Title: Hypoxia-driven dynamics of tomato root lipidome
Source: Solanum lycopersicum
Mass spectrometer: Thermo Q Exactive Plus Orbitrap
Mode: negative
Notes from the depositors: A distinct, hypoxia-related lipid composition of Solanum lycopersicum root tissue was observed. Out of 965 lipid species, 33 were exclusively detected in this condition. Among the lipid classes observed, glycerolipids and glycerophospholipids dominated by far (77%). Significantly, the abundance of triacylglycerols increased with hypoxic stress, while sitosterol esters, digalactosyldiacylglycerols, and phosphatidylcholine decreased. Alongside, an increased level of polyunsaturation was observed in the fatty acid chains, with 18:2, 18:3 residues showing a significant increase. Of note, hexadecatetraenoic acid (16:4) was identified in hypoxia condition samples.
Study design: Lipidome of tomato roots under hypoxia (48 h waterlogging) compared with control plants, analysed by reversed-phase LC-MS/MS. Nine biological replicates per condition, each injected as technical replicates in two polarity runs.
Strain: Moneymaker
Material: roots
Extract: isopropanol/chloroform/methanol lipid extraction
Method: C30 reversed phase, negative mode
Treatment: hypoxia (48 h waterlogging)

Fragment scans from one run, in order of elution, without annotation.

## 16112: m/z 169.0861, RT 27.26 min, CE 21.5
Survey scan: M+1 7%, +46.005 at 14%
169.0860 = 414 / 141.0907 = 47 / 134.8642 = 97 / 132.8665 = 37 / 126.0990 = 36 / 125.0958 = 999 / 125.0594 = 84 / 97.0646 = 61 / 71.0486 = 97

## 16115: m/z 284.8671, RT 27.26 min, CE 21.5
284.8684 = 36 / 252.8769 = 999 / 239.0599 = 49 / 223.0286 = 84 / 158.8897 = 107 / 112.9842 = 135 / 101.8861 = 31 / 69.8839 = 349

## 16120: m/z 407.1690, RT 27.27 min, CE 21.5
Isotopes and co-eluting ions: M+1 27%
405.3140 = 31 / 112.9842 = 999 / 68.9943 = 56

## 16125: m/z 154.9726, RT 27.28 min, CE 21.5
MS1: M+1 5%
154.9727 = 29 / 112.9842 = 999 / 111.0801 = 19 / 111.0439 = 15 / 101.0371 = 19 / 68.9943 = 160 / 60.9856 = 261 / 58.9900 = 110

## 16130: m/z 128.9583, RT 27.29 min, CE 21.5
101.0229 = 321 / 85.0281 = 999

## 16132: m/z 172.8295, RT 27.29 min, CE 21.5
172.8298 = 999 / 156.9408 = 17 / 155.8863 = 18 / 129.8781 = 68 / 129.0906 = 47 / 129.0545 = 35 / 128.8799 = 41 / 127.1117 = 26 / 112.9842 = 40 / 111.0801 = 490 / 78.9533 = 24 / 69.9827 = 46 / 69.9784 = 151 / 59.0123 = 37

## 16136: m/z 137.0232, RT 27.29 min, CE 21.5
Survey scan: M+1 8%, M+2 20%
137.0235 = 999 / 108.0200 = 231 / 93.0331 = 861 / 86.8659 = 105

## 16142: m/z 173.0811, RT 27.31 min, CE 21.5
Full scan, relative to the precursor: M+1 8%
173.0811 = 999 / 156.8940 = 35 / 129.8780 = 316 / 129.0906 = 30 / 129.0543 = 37 / 128.8797 = 45 / 127.1116 = 58 / 115.9191 = 29 / 112.9842 = 36 / 111.0802 = 644 / 99.9244 = 55 / 78.9530 = 47 / 73.0197 = 29 / 59.0121 = 70

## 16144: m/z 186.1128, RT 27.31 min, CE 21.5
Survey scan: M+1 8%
186.1127 = 999 / 158.8920 = 341 / 142.8971 = 230 / 142.0936 = 28 / 141.9037 = 54 / 139.8883 = 44 / 127.8883 = 39 / 125.0959 = 592 / 115.9193 = 26 / 110.9799 = 18 / 80.8679 = 17 / 61.9866 = 19 / 59.0122 = 20 / 57.9741 = 30 / 53.0696 = 18 / 53.0226 = 19

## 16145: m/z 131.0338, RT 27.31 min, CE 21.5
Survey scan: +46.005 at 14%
131.0336 = 676 / 125.8901 = 219 / 113.9319 = 158 / 113.9249 = 781 / 99.9246 = 383 / 87.0438 = 999 / 85.0646 = 492 / 69.0331 = 189

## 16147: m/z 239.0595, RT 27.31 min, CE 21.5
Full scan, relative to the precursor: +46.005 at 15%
223.0506 = 45 / 223.0281 = 999 / 206.9426 = 107 / 206.8989 = 34 / 195.1381 = 335 / 163.8866 = 38 / 154.0622 = 45 / 112.9841 = 40 / 102.9550 = 44 / 92.1290 = 30 / 72.9844 = 34 / 65.9770 = 31

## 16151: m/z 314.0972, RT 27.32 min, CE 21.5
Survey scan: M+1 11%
289.9626 = 52 / 118.1502 = 49 / 112.9843 = 999 / 91.0206 = 117 / 75.0072 = 190 / 70.0882 = 286 / 70.0838 = 201

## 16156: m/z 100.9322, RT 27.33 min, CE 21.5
100.9322 = 999 / 69.0641 = 440

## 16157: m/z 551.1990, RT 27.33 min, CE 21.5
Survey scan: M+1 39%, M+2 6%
219.2568 = 17 / 112.9842 = 999 / 68.9942 = 96

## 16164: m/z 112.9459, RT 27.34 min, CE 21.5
68.9942 = 999 / 59.0487 = 18

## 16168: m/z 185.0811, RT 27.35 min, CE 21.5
185.0811 = 531 / 167.0718 = 58 / 156.9688 = 49 / 156.8937 = 999 / 141.0909 = 525 / 140.8988 = 664 / 139.8880 = 50 / 138.8894 = 160 / 127.8881 = 60 / 125.0958 = 226 / 123.0803 = 64 / 113.0957 = 62 / 97.0645 = 74

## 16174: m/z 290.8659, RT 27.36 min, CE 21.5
290.8663 = 40 / 258.9044 = 26 / 258.8757 = 999 / 258.8474 = 25 / 187.2042 = 20 / 164.8881 = 139 / 112.9842 = 29 / 70.0797 = 96 / 70.0752 = 78

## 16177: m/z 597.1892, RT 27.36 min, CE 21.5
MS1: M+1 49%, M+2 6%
536.7625 = 33 / 322.7319 = 29 / 158.9745 = 999 / 138.0911 = 29 / 115.9194 = 437 / 112.9839 = 146 / 100.9323 = 153 / 50.9249 = 30

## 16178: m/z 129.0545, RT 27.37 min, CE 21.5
129.0548 = 284 / 85.0281 = 999 / 61.9867 = 294 / 54.9921 = 235

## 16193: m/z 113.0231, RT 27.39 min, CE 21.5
70.0801 = 16 / 68.9942 = 999 / 59.0487 = 17

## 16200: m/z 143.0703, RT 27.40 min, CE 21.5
113.9250 = 999 / 99.9245 = 291 / 99.0436 = 366 / 98.9378 = 319 / 81.0987 = 293 / 61.9867 = 250

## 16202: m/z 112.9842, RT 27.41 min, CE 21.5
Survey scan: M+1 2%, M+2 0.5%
112.9842 = 100 / 71.0589 = 13 / 68.9942 = 999 / 59.0487 = 20

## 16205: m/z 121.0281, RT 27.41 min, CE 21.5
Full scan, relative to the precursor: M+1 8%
121.0282 = 999 / 113.1238 = 16 / 94.0283 = 37 / 70.9965 = 37 / 70.9924 = 53

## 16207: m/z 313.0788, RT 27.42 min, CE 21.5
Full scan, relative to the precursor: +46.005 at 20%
297.0470 = 82 / 255.2321 = 193 / 163.8392 = 54 / 112.9840 = 82 / 91.0206 = 999 / 83.0483 = 34 / 75.0072 = 925

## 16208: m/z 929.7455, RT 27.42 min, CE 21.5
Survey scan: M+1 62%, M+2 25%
567.8284 = 999 / 516.4902 = 804 / 350.9879 = 707 / 347.1053 = 945 / 322.9916 = 768 / 247.7466 = 722 / 216.1852 = 741

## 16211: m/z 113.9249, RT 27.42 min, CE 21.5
113.9248 = 390 / 97.9296 = 50 / 71.0588 = 100 / 69.9976 = 906 / 68.9942 = 999 / 68.0569 = 17 / 59.0486 = 51 / 57.0330 = 35

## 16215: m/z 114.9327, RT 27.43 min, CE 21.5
114.9327 = 999 / 99.9243 = 478 / 97.9298 = 104 / 96.9176 = 37 / 96.1000 = 32 / 71.0123 = 85 / 68.9942 = 618

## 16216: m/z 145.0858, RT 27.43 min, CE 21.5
145.0856 = 152 / 127.0390 = 23 / 116.9268 = 47 / 116.9194 = 107 / 115.9193 = 999 / 101.9322 = 40 / 101.0593 = 200 / 100.9321 = 349 / 99.9243 = 56 / 99.0800 = 103 / 83.0488 = 157 / 53.0258 = 20

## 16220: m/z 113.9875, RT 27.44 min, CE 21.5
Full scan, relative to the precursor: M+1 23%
113.9874 = 155 / 97.9301 = 44 / 69.9976 = 901 / 68.9943 = 999 / 60.9854 = 17 / 59.0487 = 52 / 57.0331 = 23

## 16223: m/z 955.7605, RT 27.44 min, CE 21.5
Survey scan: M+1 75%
744.1046 = 202 / 353.3425 = 361 / 333.2540 = 184 / 245.2148 = 180 / 158.0219 = 163 / 117.9165 = 157 / 87.8737 = 177 / 70.8975 = 999

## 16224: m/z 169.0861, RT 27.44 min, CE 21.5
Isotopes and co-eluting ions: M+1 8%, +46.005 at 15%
169.0861 = 416 / 134.8643 = 87 / 132.8670 = 29 / 125.0958 = 999 / 125.0593 = 58 / 123.0803 = 37 / 103.0720 = 30 / 101.1174 = 27 / 97.0644 = 36 / 71.0486 = 93 / 57.9139 = 31

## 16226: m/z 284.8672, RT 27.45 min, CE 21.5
284.8672 = 35 / 252.8770 = 999 / 158.8891 = 92 / 112.9842 = 66

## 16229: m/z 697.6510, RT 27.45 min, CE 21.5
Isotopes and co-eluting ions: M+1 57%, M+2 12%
697.6506 = 999 / 653.6591 = 54 / 61.0639 = 14

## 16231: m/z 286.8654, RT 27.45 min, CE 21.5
254.8752 = 999 / 223.2479 = 31 / 160.8879 = 83 / 112.9840 = 110 / 65.0605 = 30 / 52.9631 = 28

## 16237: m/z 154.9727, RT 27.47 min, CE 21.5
154.9729 = 27 / 112.9842 = 999 / 111.0801 = 24 / 111.0437 = 21 / 101.0367 = 17 / 68.9942 = 161 / 60.9856 = 258 / 58.9899 = 108

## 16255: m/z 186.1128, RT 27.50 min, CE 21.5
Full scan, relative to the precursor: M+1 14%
186.1127 = 999 / 169.0504 = 21 / 158.8922 = 336 / 149.0503 = 21 / 143.1057 = 20 / 143.0701 = 35 / 142.8970 = 176 / 141.9034 = 38 / 139.8879 = 45 / 127.8881 = 36 / 125.0958 = 636 / 99.9237 = 20 / 97.0644 = 29 / 71.0370 = 21 / 59.0121 = 22 / 55.9069 = 18

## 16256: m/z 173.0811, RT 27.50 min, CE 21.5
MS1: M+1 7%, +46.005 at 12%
173.0810 = 999 / 156.8936 = 45 / 154.9454 = 31 / 145.0341 = 32 / 129.8781 = 257 / 129.0906 = 80 / 129.0546 = 44 / 128.8795 = 35 / 127.1113 = 59 / 116.9270 = 30 / 112.9842 = 67 / 111.0802 = 714 / 78.9530 = 37 / 75.0417 = 27 / 61.9868 = 46 / 59.0123 = 66 / 50.0089 = 26

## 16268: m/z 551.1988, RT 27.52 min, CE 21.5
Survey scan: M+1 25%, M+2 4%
112.9842 = 999 / 68.9942 = 114

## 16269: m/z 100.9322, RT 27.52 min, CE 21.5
100.9322 = 999 / 95.9151 = 17 / 80.9196 = 17 / 52.9131 = 18

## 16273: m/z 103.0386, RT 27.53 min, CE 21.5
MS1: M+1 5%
103.0387 = 219 / 69.9995 = 643 / 61.9868 = 175 / 59.0487 = 374 / 57.0331 = 999
